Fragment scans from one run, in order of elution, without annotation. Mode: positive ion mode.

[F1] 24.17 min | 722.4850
mz,intensity
646.408,1
654.405,1
690.460,2
690.960,1
691.460,1
720.499,4
722.486,100

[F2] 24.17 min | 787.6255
mz,intensity
722.486,2
722.987,2
785.536,1
787.627,100

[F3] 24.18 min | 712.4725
mz,intensity
309.279,1
671.420,1
678.457,2
678.962,2
709.478,2
709.980,36
710.482,26
712.473,100

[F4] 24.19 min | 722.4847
mz,intensity
690.459,1
690.961,1
691.470,1
720.497,3
722.485,100

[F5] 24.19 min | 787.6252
mz,intensity
722.486,2
722.988,1
723.489,1
787.626,100

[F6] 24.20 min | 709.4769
mz,intensity
309.278,1
671.419,1
676.473,1
678.456,1
706.983,2
707.467,2
707.716,1
707.964,2
709.478,100

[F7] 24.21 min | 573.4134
mz,intensity
572.407,1
573.414,100

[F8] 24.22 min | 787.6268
mz,intensity
722.486,1
722.988,1
787.626,100

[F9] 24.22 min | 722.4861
mz,intensity
690.459,1
720.499,2
722.486,100

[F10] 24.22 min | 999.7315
mz,intensity
717.476,1
771.520,1
933.719,1
997.700,1
999.732,100

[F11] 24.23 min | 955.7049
mz,intensity
673.449,1
722.487,1
745.471,1
955.704,100

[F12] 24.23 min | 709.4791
mz,intensity
671.421,2
676.472,3
676.975,2
678.458,3
706.994,4
707.463,3
707.979,3
709.478,100

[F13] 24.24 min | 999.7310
mz,intensity
717.473,1
771.519,1
789.496,1
997.694,1
999.730,100

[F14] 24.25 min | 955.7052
mz,intensity
673.448,1
727.496,1
745.471,1
955.705,100

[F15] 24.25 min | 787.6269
mz,intensity
787.519,1
787.626,100
788.020,1

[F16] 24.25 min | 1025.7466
mz,intensity
743.489,1
744.492,1
771.521,1
843.545,1
955.705,1
956.706,1
1023.731,1
1025.745,100

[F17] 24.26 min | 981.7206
mz,intensity
699.464,1
727.496,1
979.706,1
981.720,100

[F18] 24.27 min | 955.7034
mz,intensity
953.670,1
955.704,100

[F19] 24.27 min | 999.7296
mz,intensity
717.474,1
771.522,1
997.693,2
999.731,100

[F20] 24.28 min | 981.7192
mz,intensity
699.465,1
727.493,1
979.706,1
981.720,100

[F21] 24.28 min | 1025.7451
mz,intensity
743.488,1
744.493,1
771.522,1
772.523,1
815.511,1
843.541,1
955.704,1
956.705,1
1023.713,1
1025.745,100

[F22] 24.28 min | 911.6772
mz,intensity
910.945,1
911.278,2
911.613,2
911.679,100
911.947,1

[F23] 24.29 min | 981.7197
mz,intensity
699.466,1
727.495,1
911.679,1
979.698,1
981.719,100

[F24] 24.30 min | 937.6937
mz,intensity
935.674,1
935.726,1
937.693,100

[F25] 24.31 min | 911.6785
mz,intensity
909.649,1
911.677,100

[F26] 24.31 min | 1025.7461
mz,intensity
743.489,1
744.495,1
771.522,1
772.526,1
815.512,1
843.544,1
955.704,1
1023.710,4
1025.746,100

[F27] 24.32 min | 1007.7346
mz,intensity
725.481,1
727.494,1
1005.721,1
1007.736,100

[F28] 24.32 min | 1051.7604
mz,intensity
769.506,2
770.509,1
771.521,2
772.524,1
841.526,1
843.542,1
1049.744,1
1051.761,100

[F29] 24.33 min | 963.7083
mz,intensity
961.693,1
963.709,100

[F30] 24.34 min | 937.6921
mz,intensity
934.720,1
935.688,1
935.722,1
937.694,100

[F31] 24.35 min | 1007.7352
mz,intensity
725.479,1
727.495,1
797.502,1
1007.736,100

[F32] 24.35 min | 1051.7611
mz,intensity
769.506,2
770.509,1
771.521,2
772.524,1
841.527,1
843.541,1
1051.762,100

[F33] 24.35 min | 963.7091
mz,intensity
683.468,1
963.709,100

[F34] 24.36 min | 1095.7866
mz,intensity
813.531,3
814.534,1
815.546,3
816.550,1
817.553,1
885.554,1
887.568,1
1095.786,100

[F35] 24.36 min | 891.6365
mz,intensity
551.302,1
552.306,1
889.693,27
891.636,100

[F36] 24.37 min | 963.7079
mz,intensity
681.454,1
683.469,1
963.709,100

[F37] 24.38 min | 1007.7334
mz,intensity
725.479,1
727.494,1
728.500,1
1007.735,100

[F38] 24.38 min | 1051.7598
mz,intensity
769.505,2
770.507,1
771.520,2
772.524,1
841.525,1
843.540,1
1051.761,100

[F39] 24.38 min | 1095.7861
mz,intensity
813.532,3
814.536,1
815.547,3
816.552,1
885.552,1
887.569,1
1095.787,100

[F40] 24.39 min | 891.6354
mz,intensity
551.301,1
889.693,20
891.636,100

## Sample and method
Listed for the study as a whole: Alphaproteobacteria, Gammaproteobacteria, Epsilonproteobacteria, Rubrobacteridae
MS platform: maXis
Preparation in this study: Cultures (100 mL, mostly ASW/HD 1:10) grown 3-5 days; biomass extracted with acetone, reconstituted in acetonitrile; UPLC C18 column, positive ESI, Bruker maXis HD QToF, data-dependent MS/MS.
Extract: acetone extract of biomass
Material: bacterial cells
Method: C18 reversed phase, positive ESI, maXis QToF
Study: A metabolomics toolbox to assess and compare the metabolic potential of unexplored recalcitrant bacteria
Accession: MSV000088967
